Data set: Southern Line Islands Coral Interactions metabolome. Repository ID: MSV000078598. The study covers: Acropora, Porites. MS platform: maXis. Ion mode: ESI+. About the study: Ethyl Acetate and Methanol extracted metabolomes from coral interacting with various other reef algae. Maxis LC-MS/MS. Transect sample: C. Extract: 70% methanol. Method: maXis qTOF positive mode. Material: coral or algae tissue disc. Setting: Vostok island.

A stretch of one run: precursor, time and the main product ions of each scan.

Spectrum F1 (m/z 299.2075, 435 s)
52.987|395
95.105|500
99.071|364
103.076|458
104.122|468
107.094|364
109.078|437
109.113|645
118.936|552
129.092|364
131.106|416
136.953|999
140.942|489
143.118|468
157.000|416
170.936|395
185.012|364
187.035|427
192.985|572
203.122|468
205.150|458
208.959|406
210.978|427
235.034|458
236.271|489
237.914|468
254.954|448
273.233|385

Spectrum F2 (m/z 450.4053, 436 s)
124.131|494
126.055|593
145.086|516
164.073|549
166.983|527
177.118|560
183.084|450
186.107|461
188.051|494
193.896|516
197.091|461
205.158|450
216.153|516
235.196|505
280.336|472
281.343|560
312.940|626
339.208|472
346.213|472
361.118|494
376.349|637
377.353|702
405.294|461
432.391|999
433.387|977
434.410|461
443.297|505
447.380|527

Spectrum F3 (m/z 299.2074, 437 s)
100.090|390
102.957|450
105.086|519
109.116|450
115.072|589
121.116|460
131.103|380
133.120|669
136.952|999
137.115|490
139.100|390
140.945|450
146.948|400
154.961|380
159.134|470
172.974|460
173.152|390
174.157|480
179.002|410
190.986|460
192.916|420
221.133|410
225.173|390
225.989|460
226.067|569
229.010|400
248.995|390
255.240|420

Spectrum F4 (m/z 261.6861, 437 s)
98.995|411
105.036|421
121.138|313
130.089|304
131.108|480
134.115|441
136.953|999
146.126|294
160.105|539
173.158|372
175.009|519
186.151|372
189.076|411
190.164|450
195.983|421
196.031|304
196.092|304
199.145|294
201.105|304
210.999|411
214.074|529
218.971|411
229.187|382
233.173|333
238.160|313
242.176|480
244.969|401
254.064|401

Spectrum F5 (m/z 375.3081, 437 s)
69.967|351
95.107|450
118.088|441
119.099|369
121.127|306
131.108|414
134.124|342
136.951|999
147.141|423
147.922|378
149.150|360
154.966|333
155.058|360
155.090|423
159.107|351
159.142|594
165.966|333
177.146|432
191.165|414
201.189|468
211.004|450
211.076|450
223.183|351
225.200|351
229.010|360
295.181|378
362.083|342
375.306|999

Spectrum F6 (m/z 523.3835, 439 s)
98.108|71
104.123|71
112.135|72
112.857|63
116.127|69
184.101|81
195.123|63
203.071|68
209.224|82
233.219|81
272.881|71
273.187|999
274.190|327
274.221|64
283.716|71
291.194|142
294.201|69
296.242|64
299.203|72
338.248|72
353.360|64
363.220|72
374.274|79
393.297|68
458.169|71
497.344|66
510.488|69
521.416|208

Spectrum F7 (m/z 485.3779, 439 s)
52.918|115
120.980|102
133.103|98
149.081|96
177.019|120
181.147|105
195.032|166
235.162|94
301.216|105
315.240|105
325.687|98
345.184|102
345.258|100
357.341|98
359.350|96
365.024|102
366.940|113
368.256|98
401.238|160
413.100|100
419.288|105
424.349|96
439.214|96
445.337|999
445.447|94
446.340|218
482.510|94
483.438|96

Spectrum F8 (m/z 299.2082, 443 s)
67.925|458
110.118|468
118.939|999
122.926|468
123.099|479
131.035|427
136.948|510
145.079|510
147.112|520
148.007|427
151.118|406
154.966|968
155.932|427
162.969|479
165.984|416
166.998|406
170.978|531
171.056|395
176.141|427
176.990|458
186.947|406
194.151|510
194.938|468
214.946|395
244.972|437
257.004|448
264.163|489
265.180|448

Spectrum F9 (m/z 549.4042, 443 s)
104.124|201
122.075|205
138.081|213
169.122|188
175.141|184
181.134|201
184.101|196
211.183|188
237.114|205
241.189|180
273.190|598
274.195|196
277.146|176
299.208|999
300.209|430
305.224|171
323.703|192
336.307|188
369.231|205
448.295|171
449.354|192
460.921|176
461.344|176
462.362|217
463.310|326
489.395|305
497.374|251
547.390|301

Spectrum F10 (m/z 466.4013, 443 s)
121.116|224
127.058|224
157.040|245
164.066|219
184.109|250
203.091|209
205.081|255
215.115|235
235.129|240
239.218|240
254.210|219
257.154|214
271.069|285
274.224|270
277.295|296
278.045|209
294.360|999
295.274|204
295.354|296
303.210|204
312.367|556
324.183|224
339.216|245
343.243|245
392.341|209
394.316|224
397.318|204
464.383|250

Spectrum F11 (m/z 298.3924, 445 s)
95.099|230
98.987|224
104.122|999
109.112|230
112.031|266
113.024|236
113.075|309
118.936|490
124.027|236
125.149|309
126.041|279
130.046|236
136.953|297
137.077|279
142.093|242
149.123|218
154.964|272
161.031|206
166.004|266
176.971|236
180.995|254
184.098|206
192.066|272
211.000|248
211.114|303
213.010|236
215.177|242
258.961|212

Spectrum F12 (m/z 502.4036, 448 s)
104.122|372
141.070|372
144.129|372
153.077|372
162.961|398
173.108|339
177.022|415
184.098|330
189.084|330
233.210|372
236.180|313
263.177|339
291.167|347
304.206|356
305.032|423
317.960|364
363.061|322
389.258|415
391.322|398
428.291|406
433.267|322
441.273|313
449.282|347
459.358|999
459.405|381
460.362|423
500.432|322
502.402|313

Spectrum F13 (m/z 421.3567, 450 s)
121.125|403
123.065|306
125.118|298
137.075|306
137.147|330
141.115|451
163.104|427
164.135|322
171.157|435
179.085|298
179.133|354
191.016|362
191.165|354
198.118|322
207.119|290
253.167|443
310.304|314
312.310|322
319.256|354
345.266|330
348.227|298
359.316|298
367.111|362
369.736|322
379.223|306
403.341|596
418.271|306
419.344|999

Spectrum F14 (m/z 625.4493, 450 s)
104.122|75
117.110|69
121.050|65
123.135|59
161.104|66
169.109|69
221.156|68
229.197|59
284.336|66
292.340|70
299.207|125
312.151|65
320.153|62
320.296|59
323.212|72
324.359|72
325.226|999
325.281|62
326.227|299
327.267|72
332.130|85
349.234|223
350.234|96
358.298|65
376.364|63
384.349|70
502.327|60
543.441|75

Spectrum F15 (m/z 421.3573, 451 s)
91.071|346
119.107|346
121.079|338
140.168|435
144.139|338
147.061|379
216.935|411
228.179|330
250.177|556
251.072|467
253.101|379
263.103|387
311.241|395
316.910|330
321.066|346
325.123|467
327.211|362
332.253|677
333.023|411
355.286|322
361.296|387
367.233|524
374.104|403
389.328|427
403.349|999
405.341|346
419.338|781
419.375|467

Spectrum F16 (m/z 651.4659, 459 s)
163.093|197
184.101|188
220.973|184
227.128|206
258.116|229
291.197|193
325.225|999
326.235|439
341.200|260
347.244|318
347.848|202
349.227|798
350.233|273
351.376|188
359.018|202
376.248|229
381.249|202
442.293|206
453.142|188
533.504|184
549.444|224
553.449|193
557.286|197
558.382|224
576.401|184
593.415|202
602.897|206
649.494|206

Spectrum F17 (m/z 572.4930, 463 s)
118.112|532
159.139|489
164.104|456
186.145|467
187.154|467
210.912|456
268.265|500
269.247|500
272.342|565
273.181|500
291.269|467
310.231|576
312.222|467
320.210|521
321.212|500
325.227|999
326.223|500
352.164|673
363.152|586
374.975|489
448.360|489
463.351|576
490.393|500
497.374|489
555.446|500
569.334|890
569.487|467
570.345|597

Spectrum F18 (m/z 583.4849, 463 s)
145.122|264
167.134|228
174.133|259
175.157|228
205.150|264
212.191|212
237.147|264
249.171|212
278.187|264
279.144|212
279.196|575
281.182|248
301.272|233
302.257|285
325.230|688
326.231|523
326.267|295
327.229|228
361.341|238
393.104|228
400.080|238
421.304|264
535.914|269
555.507|228
580.482|316
580.500|217
581.430|336
583.482|999

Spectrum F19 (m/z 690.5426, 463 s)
59.964|141
96.937|133
121.066|113
220.201|109
232.165|106
236.198|168
251.233|131
276.226|106
276.262|111
278.935|131
290.997|128
294.918|123
309.180|123
323.249|145
333.299|106
347.262|106
357.300|121
374.355|128
379.370|109
384.321|128
387.209|185
388.307|999
389.321|385
391.265|116
391.299|150
392.373|380
400.240|153
687.357|111

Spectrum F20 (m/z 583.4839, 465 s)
117.108|208
121.123|190
135.148|208
165.187|212
186.151|185
217.137|226
227.206|258
235.159|190
237.150|203
261.720|221
279.159|402
279.206|185
295.157|194
303.276|181
305.224|190
313.239|208
325.226|999
326.229|484
331.271|199
331.713|212
335.352|176
351.268|235
373.785|235
374.374|181
392.372|181
459.239|190
502.951|271
580.478|194

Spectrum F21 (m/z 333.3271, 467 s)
95.101|122
131.108|128
136.135|137
142.098|131
147.100|110
149.043|119
149.154|113
154.989|116
159.014|150
162.971|147
165.118|125
171.030|134
171.108|113
175.030|140
180.037|113
191.044|134
191.091|140
193.113|119
194.109|116
196.126|119
224.161|999
237.144|171
239.135|119
242.151|131
256.144|128
294.963|113
301.196|134
314.205|128

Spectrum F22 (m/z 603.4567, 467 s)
109.081|85
119.105|78
187.108|83
199.142|78
244.941|85
285.129|92
299.215|76
300.202|81
300.240|81
301.220|144
302.190|107
303.061|105
303.248|78
304.166|89
316.141|92
319.150|117
323.241|118
325.228|999
326.231|311
348.264|104
376.375|141
431.245|104
432.410|85
451.821|107
471.377|81
505.387|80
565.204|76
579.336|87

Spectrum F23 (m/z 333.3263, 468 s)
91.078|132
95.099|159
109.114|183
110.112|149
121.096|132
129.094|166
142.096|142
150.109|142
167.066|156
175.172|146
182.134|156
185.115|132
191.058|135
194.224|142
198.107|132
209.037|149
222.185|180
224.126|149
224.161|999
245.122|135
251.104|224
255.065|176
267.213|152
273.141|129
275.208|149
283.189|142
319.264|180
331.264|169

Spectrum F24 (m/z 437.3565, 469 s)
95.097|396
97.115|366
109.083|534
117.112|475
121.118|514
131.090|425
133.124|396
135.136|406
137.126|435
137.152|455
149.118|366
192.842|495
220.160|406
221.156|396
253.139|445
287.220|435
311.189|386
323.236|514
325.230|999
331.264|544
345.203|485
350.288|415
359.206|415
366.250|406
377.330|445
391.685|386
403.341|544
418.351|425

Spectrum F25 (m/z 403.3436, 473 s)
94.085|741
107.100|773
120.121|999
123.135|693
129.038|628
131.108|548
133.043|789
147.139|661
162.124|596
173.158|677
204.204|548
208.163|564
211.100|580
217.205|644
219.116|580
226.974|741
229.106|564
248.210|677
295.229|758
311.245|580
329.332|789
339.245|741
347.318|677
359.323|644
367.249|725
375.168|628
384.200|596
387.312|612

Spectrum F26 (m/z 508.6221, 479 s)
105.130|652
109.116|666
123.107|724
125.020|724
139.030|782
141.077|594
179.096|724
181.056|594
184.097|999
197.120|652
207.168|681
222.125|637
228.257|695
236.945|622
241.174|637
249.161|666
260.999|608
265.186|724
271.173|767
320.278|695
327.276|608
367.245|869
373.275|724
395.262|608
474.662|637
505.434|883
506.381|637
506.411|666

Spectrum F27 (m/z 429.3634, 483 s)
107.096|606
113.113|770
122.108|704
131.101|672
136.072|737
149.152|737
162.966|966
174.917|720
177.191|868
221.189|704
243.119|770
258.311|688
262.197|737
289.197|688
295.229|655
299.076|704
311.343|770
321.287|737
326.042|672
329.271|704
344.233|704
349.130|688
362.322|786
370.923|655
413.448|802
426.464|999
427.393|704
427.463|835

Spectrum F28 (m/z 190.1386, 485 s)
91.068|595
93.034|666
105.018|559
110.996|678
115.035|523
116.042|619
117.069|666
119.032|619
123.065|583
125.007|904
125.098|523
127.993|535
129.001|559
133.015|999
134.021|523
138.084|619
139.025|844
144.084|654
147.034|559
147.076|619
150.131|559
153.041|595
157.047|559
159.137|761
164.036|535
174.144|547
183.054|535
187.056|535

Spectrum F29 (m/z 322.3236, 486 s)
88.937|964
93.086|894
97.984|859
100.050|648
101.076|771
105.086|719
107.098|806
110.991|683
120.104|754
121.119|701
122.121|666
123.032|964
135.099|929
151.030|771
151.061|771
151.120|648
157.122|789
159.019|736
165.044|736
165.113|911
167.068|631
181.040|841
203.088|631
213.091|911
219.066|999
243.147|736
303.186|719
319.235|736

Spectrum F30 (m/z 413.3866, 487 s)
113.013|325
123.131|284
127.026|300
133.124|366
135.074|430
135.141|495
151.167|366
155.063|325
163.170|430
171.144|366
175.099|349
175.175|317
189.194|349
214.153|333
220.967|300
230.138|390
261.218|317
301.176|390
311.231|276
335.326|284
351.086|374
351.966|341
368.256|390
369.265|641
375.330|309
385.173|284
398.303|284
413.389|999
